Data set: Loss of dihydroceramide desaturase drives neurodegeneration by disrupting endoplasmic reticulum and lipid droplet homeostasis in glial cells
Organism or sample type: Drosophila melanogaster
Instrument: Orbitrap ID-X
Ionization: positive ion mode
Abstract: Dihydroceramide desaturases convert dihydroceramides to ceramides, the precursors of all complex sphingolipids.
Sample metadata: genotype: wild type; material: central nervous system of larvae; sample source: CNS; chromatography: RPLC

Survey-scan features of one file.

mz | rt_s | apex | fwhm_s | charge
446.888 | 82 | 1.7e5 | 3 | -
828.809 | 82 | 1.7e5 | 2 | -
284.910 | 82 | 1.7e5 | 3 | -
276.878 | 82 | 1.6e5 | 4 | -
436.859 | 82 | 1.6e5 | 4 | -
414.850 | 82 | 1.6e5 | 3 | -
498.760 | 82 | 1.6e5 | 3 | -
666.742 | 82 | 1.6e5 | 3 | -
818.781 | 82 | 1.6e5 | 2 | -
566.747 | 82 | 1.6e5 | 3 | -
438.804 | 82 | 1.5e5 | 3 | -
257.100 | 82 | 1.5e5 | 2 | -
210.050 | 82 | 1.5e5 | 2 | -
370.817 | 82 | 1.5e5 | 3 | -
810.749 | 82 | 1.5e5 | 2 | -
506.791 | 82 | 1.5e5 | 3 | -
407.189 | 82 | 1.5e5 | 2 | -
508.788 | 82 | 1.5e5 | 3 | -
585.374 | 82 | 1.5e5 | 3 | -
540.796 | 82 | 1.5e5 | 3 | -
474.781 | 82 | 1.4e5 | 3 | -
504.846 | 82 | 1.4e5 | 3 | -
269.994 | 82 | 1.4e5 | 3 | -
572.834 | 82 | 1.4e5 | 3 | -
484.809 | 82 | 1.4e5 | 3 | -
770.851 | 82 | 1.3e5 | 2 | -
598.755 | 82 | 1.3e5 | 3 | -
652.795 | 82 | 1.3e5 | 2 | -
272.949 | 82 | 1.3e5 | 2 | -
800.720 | 82 | 1.3e5 | 3 | -
642.766 | 82 | 1.3e5 | 2 | -
426.830 | 82 | 1.3e5 | 2 | -
878.736 | 82 | 1.3e5 | 2 | -
368.871 | 82 | 1.3e5 | 3 | -
425.215 | 82 | 1.3e5 | 2 | -
296.009 | 82 | 1.3e5 | 3 | -
266.075 | 82 | 1.2e5 | 3 | -
820.778 | 82 | 1.2e5 | 2 | -
896.796 | 82 | 1.2e5 | 2 | -
554.721 | 82 | 1.2e5 | 3 | -
634.734 | 82 | 1.2e5 | 2 | -
790.691 | 82 | 1.2e5 | 2 | -
268.962 | 82 | 1.2e5 | 3 | -
944.726 | 82 | 1.2e5 | 2 | -
378.900 | 82 | 1.1e5 | 4 | -
886.768 | 82 | 1.1e5 | 2 | -
868.708 | 82 | 1.1e5 | 2 | -
301.126 | 82 | 1.1e5 | 4 | -
562.805 | 82 | 1.1e5 | 2 | -
652.411 | 82 | 1.1e5 | 2 | -
780.662 | 82 | 1.1e5 | 3 | -
300.217 | 82 | 1.0e5 | 5 | -
504.867 | 82 | 1.0e5 | 3 | -
798.723 | 82 | 1.0e5 | 2 | -
630.792 | 82 | 9.9e4 | 3 | -
496.815 | 82 | 9.5e4 | 3 | -
514.875 | 82 | 9.5e4 | 3 | -
696.437 | 82 | 9.4e4 | 2 | -
234.894 | 82 | 9.4e4 | 4 | -
286.881 | 82 | 9.4e4 | 3 | -
418.798 | 82 | 9.4e4 | 1 | -
381.079 | 82 | 9.3e4 | 2 | -
866.710 | 82 | 9.3e4 | 2 | -
523.062 | 82 | 9.2e4 | 3 | -
692.693 | 82 | 9.2e4 | 3 | -
460.254 | 82 | 9.2e4 | 3 | -
450.830 | 82 | 9.1e4 | 2 | -
518.817 | 82 | 9.0e4 | 2 | -
594.836 | 82 | 9.0e4 | 2 | -
838.838 | 82 | 8.9e4 | 2 | -
792.688 | 82 | 8.8e4 | 2 | -
249.061 | 82 | 8.8e4 | 2 | -
946.724 | 82 | 8.7e4 | 2 | -
228.037 | 82 | 8.6e4 | 4 | -
954.755 | 82 | 8.3e4 | 2 | -
618.813 | 82 | 8.3e4 | 2 | -
554.794 | 82 | 8.2e4 | 3 | -
744.759 | 82 | 8.1e4 | 2 | -
762.820 | 82 | 8.1e4 | 2 | -
428.827 | 82 | 8.0e4 | 3 | -
662.824 | 82 | 7.9e4 | 2 | -
582.862 | 82 | 7.9e4 | 3 | -
768.712 | 82 | 7.8e4 | 2 | -
701.393 | 82 | 7.8e4 | 3 | -
562.826 | 82 | 7.5e4 | 2 | -
710.754 | 82 | 7.5e4 | 2 | -
369.311 | 82 | 7.4e4 | 2 | -
486.807 | 82 | 7.4e4 | 3 | -
734.730 | 82 | 7.4e4 | 2 | -
384.858 | 82 | 7.3e4 | 6 | -
544.765 | 82 | 7.3e4 | 3 | -
888.766 | 82 | 7.2e4 | 2 | -
451.215 | 82 | 7.2e4 | 2 | -
690.748 | 82 | 7.0e4 | 1 | -
720.783 | 82 | 7.0e4 | 2 | -
310.905 | 82 | 6.9e4 | 5 | -
936.694 | 82 | 6.9e4 | 2 | -
382.842 | 82 | 6.8e4 | 3 | -
332.887 | 82 | 6.7e4 | 5 | -
558.715 | 82 | 6.6e4 | 3 | -
486.786 | 82 | 6.5e4 | 1 | -
802.717 | 82 | 6.4e4 | 2 | -
700.725 | 82 | 6.4e4 | 2 | -
417.969 | 82 | 6.4e4 | 2 | -
778.741 | 82 | 6.3e4 | 2 | -
708.808 | 82 | 6.3e4 | 3 | -
445.963 | 82 | 6.3e4 | 2 | -
788.770 | 82 | 6.0e4 | 2 | -
590.723 | 82 | 6.0e4 | 3 | -
506.843 | 82 | 5.8e4 | 3 | -
463.927 | 82 | 5.7e4 | 2 | -
543.914 | 82 | 5.7e4 | 2 | -
552.776 | 82 | 5.6e4 | 3 | -
550.825 | 82 | 5.6e4 | 2 | -
586.805 | 82 | 5.6e4 | 2 | -
200.041 | 82 | 5.6e4 | 3 | -
261.134 | 82 | 1.6e5 | 2 | -
203.085 | 82 | 1.2e5 | 7 | -
494.817 | 82 | 7.6e4 | 3 | -
640.821 | 82 | 6.9e4 | 4 | -
632.790 | 82 | 4.2e4 | 3 | -
698.779 | 82 | 4.0e4 | 3 | -
336.015 | 83 | 6.8e4 | 3 | -
438.856 | 83 | 4.7e4 | 4 | -
574.831 | 83 | 3.9e4 | 4 | -
248.222 | 83 | 1.9e5 | 5 | 1
327.201 | 83 | 7.2e4 | 3 | -
338.861 | 83 | 6.5e4 | 4 | -
291.141 | 83 | 5.2e4 | 3 | -
238.863 | 83 | 4.3e4 | 4 | -
394.213 | 83 | 4.3e4 | 3 | -
262.138 | 83 | 4.3e4 | 4 | -
462.862 | 83 | 4.1e4 | 6 | -
717.367 | 83 | 4.0e4 | 2 | -
600.781 | 83 | 3.9e4 | 2 | -
453.210 | 84 | 2.9e5 | 7 | 1
409.183 | 84 | 2.7e5 | 6 | 1
497.236 | 84 | 2.6e5 | 7 | 1
541.262 | 84 | 2.3e5 | 7 | 1
585.288 | 84 | 1.9e5 | 7 | 1
388.254 | 84 | 1.4e5 | 4 | -
344.228 | 84 | 1.2e5 | 4 | 1
629.314 | 84 | 1.2e5 | 7 | -
270.978 | 84 | 9.6e4 | 2 | -
256.175 | 84 | 4.8e4 | 6 | -
300.202 | 84 | 2.1e5 | 4 | 1
287.127 | 84 | 1.1e5 | 2 | -
216.015 | 84 | 6.0e4 | 10 | -
240.181 | 85 | 1.0e5 | 9 | -
384.772 | 87 | 3.1e5 | 4 | 2
768.537 | 87 | 1.0e5 | 3 | 1
231.120 | 88 | 6.0e4 | 8 | -
303.121 | 89 | 1.6e5 | 8 | -
533.359 | 89 | 4.2e4 | 5 | 1
467.348 | 89 | 3.9e4 | 5 | -
280.873 | 90 | 8.4e4 | 17 | -
637.346 | 90 | 5.2e4 | 4 | 1
296.847 | 90 | 4.8e4 | 8 | -
300.199 | 91 | 2.8e5 | 6 | 2
291.120 | 91 | 1.8e5 | 6 | -
335.147 | 91 | 1.0e5 | 7 | 1
513.390 | 91 | 8.5e4 | 5 | 1
258.891 | 91 | 7.6e4 | 20 | -
504.348 | 91 | 6.3e4 | 8 | 1
400.832 | 91 | 6.0e4 | 12 | -
255.085 | 91 | 5.9e4 | 18 | -
555.364 | 91 | 2.6e5 | 6 | 1
349.162 | 91 | 1.8e5 | 6 | 1
351.243 | 91 | 1.3e5 | 7 | 3
275.147 | 91 | 1.1e5 | 8 | 1
333.188 | 91 | 6.3e4 | 7 | 1
287.147 | 91 | 6.3e4 | 8 | 1
643.416 | 91 | 6.3e4 | 7 | 1
278.186 | 91 | 5.7e4 | 6 | -
388.242 | 91 | 5.6e4 | 5 | 1
474.270 | 91 | 4.9e4 | 6 | -
319.173 | 91 | 4.6e4 | 7 | -
416.228 | 91 | 1.2e5 | 6 | 1
378.850 | 91 | 9.9e4 | 14 | -
261.110 | 91 | 7.0e4 | 7 | -
247.094 | 91 | 6.0e4 | 6 | -
284.207 | 92 | 2.8e5 | 11 | 1
782.552 | 92 | 2.6e5 | 5 | 1
289.162 | 92 | 2.3e5 | 6 | 1
328.233 | 92 | 1.2e5 | 6 | 1
243.120 | 92 | 1.2e5 | 6 | -
267.180 | 92 | 1.2e5 | 6 | 1
236.909 | 92 | 8.7e4 | 22 | -
245.136 | 92 | 8.4e4 | 7 | 1
319.115 | 92 | 8.4e4 | 6 | -
434.780 | 92 | 6.5e4 | 6 | 2
356.270 | 92 | 5.2e4 | 8 | 1
253.165 | 92 | 5.1e4 | 6 | 1
346.295 | 92 | 5.1e4 | 6 | 1
394.824 | 92 | 5.0e4 | 10 | -
524.262 | 92 | 4.9e4 | 6 | -
235.098 | 92 | 4.9e4 | 6 | -
273.131 | 92 | 4.9e4 | 5 | -
274.865 | 92 | 4.6e4 | 8 | -
298.222 | 92 | 4.4e4 | 4 | -
